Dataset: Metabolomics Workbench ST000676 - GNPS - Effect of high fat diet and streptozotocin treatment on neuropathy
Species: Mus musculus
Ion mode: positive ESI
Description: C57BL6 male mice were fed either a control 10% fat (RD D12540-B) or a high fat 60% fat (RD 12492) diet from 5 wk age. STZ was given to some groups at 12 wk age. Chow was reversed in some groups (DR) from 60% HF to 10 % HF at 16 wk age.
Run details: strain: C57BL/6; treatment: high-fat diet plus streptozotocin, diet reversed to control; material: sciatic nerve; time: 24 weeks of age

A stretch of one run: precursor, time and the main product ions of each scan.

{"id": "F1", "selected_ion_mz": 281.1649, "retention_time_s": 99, "masses": [151.0285, 150.0270, 149.0218, 281.1658, 207.0914, 206.0889, 205.0863], "heights": [100.0, 79.0, 54.4, 29.2, 22.0, 10.4, 5.8]}

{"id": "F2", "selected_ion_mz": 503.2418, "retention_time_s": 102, "masses": [503.2466, 460.2487, 340.2942, 59.0633, 164.0080, 444.2827, 119.0871, 339.2889, 105.0707, 120.9656], "heights": [100.0, 30.6, 22.3, 17.5, 9.0, 8.8, 8.0, 7.2, 6.6, 6.0]}

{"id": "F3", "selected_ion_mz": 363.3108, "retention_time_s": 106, "masses": [195.1224, 346.2674, 281.1795, 89.0606, 345.2875, 133.0855, 303.1894, 151.0969, 149.0231, 296.2288], "heights": [100.0, 43.6, 20.6, 20.2, 18.6, 15.4, 9.7, 9.6, 9.5, 7.7]}

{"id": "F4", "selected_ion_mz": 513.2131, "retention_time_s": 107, "masses": [457.1510, 513.2139, 250.9836], "heights": [100.0, 55.6, 9.9]}

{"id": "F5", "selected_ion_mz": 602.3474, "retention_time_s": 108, "masses": [602.3472, 544.3448, 557.2906, 324.2185, 421.2049, 540.2311, 119.0840, 485.2574, 544.3234, 542.3749], "heights": [100.0, 29.4, 25.5, 16.5, 15.7, 13.9, 12.7, 11.9, 10.6, 6.1]}

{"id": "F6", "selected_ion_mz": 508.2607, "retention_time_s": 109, "masses": [367.2842, 435.1691, 491.2320, 229.0015], "heights": [100.0, 12.0, 8.6, 6.1]}

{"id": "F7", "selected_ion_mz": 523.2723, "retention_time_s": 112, "masses": [184.0731, 505.3487, 185.0764, 104.1077, 105.1112, 340.2945, 59.0631, 124.9994], "heights": [100.0, 55.9, 25.8, 22.4, 7.0, 5.8, 5.7, 4.7]}

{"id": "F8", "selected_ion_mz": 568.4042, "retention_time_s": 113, "masses": [510.3527, 568.4069, 184.0726], "heights": [100.0, 24.5, 24.5]}

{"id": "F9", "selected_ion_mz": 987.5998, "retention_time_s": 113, "masses": [987.6028, 480.3080, 508.3040, 367.2844, 462.2986, 339.2910], "heights": [100.0, 29.5, 16.1, 13.2, 4.6, 4.2]}

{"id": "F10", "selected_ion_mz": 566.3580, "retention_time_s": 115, "masses": [367.2837, 508.3089, 465.1810, 549.2825, 119.0875, 102.1284, 472.1721, 325.1311, 133.0647, 409.1123], "heights": [100.0, 85.9, 58.9, 56.2, 29.5, 26.0, 24.7, 24.3, 23.9, 21.3]}

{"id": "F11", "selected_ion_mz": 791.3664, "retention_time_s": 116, "masses": [457.1510, 513.2131, 791.3627, 606.5522, 282.2784, 300.2910, 283.2802, 435.1695, 301.2909], "heights": [100.0, 90.3, 65.8, 26.5, 7.3, 7.3, 6.6, 5.8, 5.4]}

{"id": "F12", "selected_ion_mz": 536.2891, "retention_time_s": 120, "masses": [435.1689, 536.2847, 491.2337, 229.0037, 476.2455, 415.1925, 183.0424], "heights": [100.0, 37.2, 26.3, 24.9, 24.7, 11.6, 9.2]}

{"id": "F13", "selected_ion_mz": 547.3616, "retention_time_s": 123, "masses": [547.3596, 59.0630, 545.6156, 545.5249, 531.2642, 119.0883], "heights": [100.0, 11.6, 1.4, 1.2, 0.7, 0.5]}

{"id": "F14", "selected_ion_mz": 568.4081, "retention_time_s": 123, "masses": [510.3555, 568.4066, 184.0734, 492.3458], "heights": [100.0, 17.3, 10.5, 6.5]}

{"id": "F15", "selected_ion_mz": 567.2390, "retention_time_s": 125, "masses": [567.2361, 59.0631, 526.2289, 279.1149, 451.1414], "heights": [100.0, 13.3, 2.7, 1.1, 0.7]}

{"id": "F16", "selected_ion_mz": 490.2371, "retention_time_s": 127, "masses": [378.0951, 434.1582, 377.0922, 321.0282, 322.0345, 147.0212, 433.1530], "heights": [100.0, 53.2, 48.8, 28.4, 28.3, 14.6, 11.7]}

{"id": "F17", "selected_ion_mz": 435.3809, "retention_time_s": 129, "masses": [435.3804, 379.0936, 229.0018, 323.0317, 59.0628, 183.0396, 417.3151, 165.0287, 147.1191, 279.1175], "heights": [100.0, 54.7, 41.4, 28.0, 25.5, 13.1, 12.9, 11.7, 10.5, 9.9]}

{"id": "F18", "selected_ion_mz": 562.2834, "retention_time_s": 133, "masses": [502.2597, 441.2091, 503.2539, 459.2189, 501.1624], "heights": [100.0, 63.3, 10.0, 5.3, 4.2]}

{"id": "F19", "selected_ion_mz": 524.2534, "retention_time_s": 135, "masses": [184.0734, 524.2490, 506.3609], "heights": [100.0, 17.3, 7.1]}

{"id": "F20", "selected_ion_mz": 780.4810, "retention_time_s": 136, "masses": [780.4826, 719.4297, 524.2415, 440.1852, 605.5500], "heights": [100.0, 59.1, 17.8, 8.9, 3.8]}

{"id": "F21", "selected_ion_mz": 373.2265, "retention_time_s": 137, "masses": [295.1962, 284.2647, 338.2739, 313.3258, 356.1132, 338.3109, 356.2935, 313.1978, 246.2273, 264.2350], "heights": [100.0, 43.6, 32.3, 29.3, 24.8, 22.6, 19.0, 16.4, 15.9, 10.9]}

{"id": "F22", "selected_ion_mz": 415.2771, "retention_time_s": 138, "masses": [295.1939, 355.2153, 415.2824, 119.0852], "heights": [100.0, 19.9, 16.9, 11.1]}

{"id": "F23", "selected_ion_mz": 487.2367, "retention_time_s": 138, "masses": [444.2542, 443.2508, 235.1108, 426.2548, 176.9929, 281.0703], "heights": [100.0, 18.0, 8.7, 8.2, 7.4, 6.0]}

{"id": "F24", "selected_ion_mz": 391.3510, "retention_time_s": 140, "masses": [149.0230, 391.3510, 167.0326, 279.1583, 59.0624], "heights": [100.0, 17.1, 13.3, 9.3, 7.3]}

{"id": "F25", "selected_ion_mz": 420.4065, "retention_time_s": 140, "masses": [88.1138, 171.1374, 403.1379, 385.3519, 385.3343, 313.0074, 367.3368, 403.3065, 325.0438, 309.0625], "heights": [100.0, 86.9, 67.7, 62.1, 49.3, 41.8, 39.0, 37.8, 29.7, 25.3]}

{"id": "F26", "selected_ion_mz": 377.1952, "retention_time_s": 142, "masses": [256.9671, 377.1980, 295.1924, 261.0448, 217.0496, 336.2312, 336.1874, 88.1131, 360.2004, 274.9766], "heights": [100.0, 99.6, 50.9, 12.6, 10.8, 10.3, 9.7, 6.7, 6.3, 6.2]}

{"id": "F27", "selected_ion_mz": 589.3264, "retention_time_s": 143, "masses": [589.3267, 59.0627, 311.2556, 587.4556, 531.2761, 459.3047], "heights": [100.0, 11.8, 6.0, 1.0, 0.8, 0.6]}

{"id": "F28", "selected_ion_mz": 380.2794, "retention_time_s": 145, "masses": [102.1279, 380.2828, 321.2094, 363.3184, 149.0247, 60.0830, 195.1205], "heights": [100.0, 43.5, 15.6, 7.8, 5.8, 4.7, 4.2]}

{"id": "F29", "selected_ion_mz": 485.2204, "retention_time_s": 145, "masses": [485.2208, 429.1566, 223.0594, 297.1183, 365.2606, 279.1252, 324.3208, 427.1682, 223.0457, 205.0454], "heights": [100.0, 25.7, 4.5, 4.3, 3.8, 3.7, 3.4, 3.1, 2.9, 2.1]}

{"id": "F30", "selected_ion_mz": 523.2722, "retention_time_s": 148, "masses": [523.2737, 403.2138, 59.0626, 184.0707, 463.2179, 463.1647, 463.1361, 463.2771, 331.1391, 166.0621], "heights": [100.0, 20.0, 11.7, 7.0, 5.1, 4.5, 2.4, 2.4, 2.1, 1.9]}
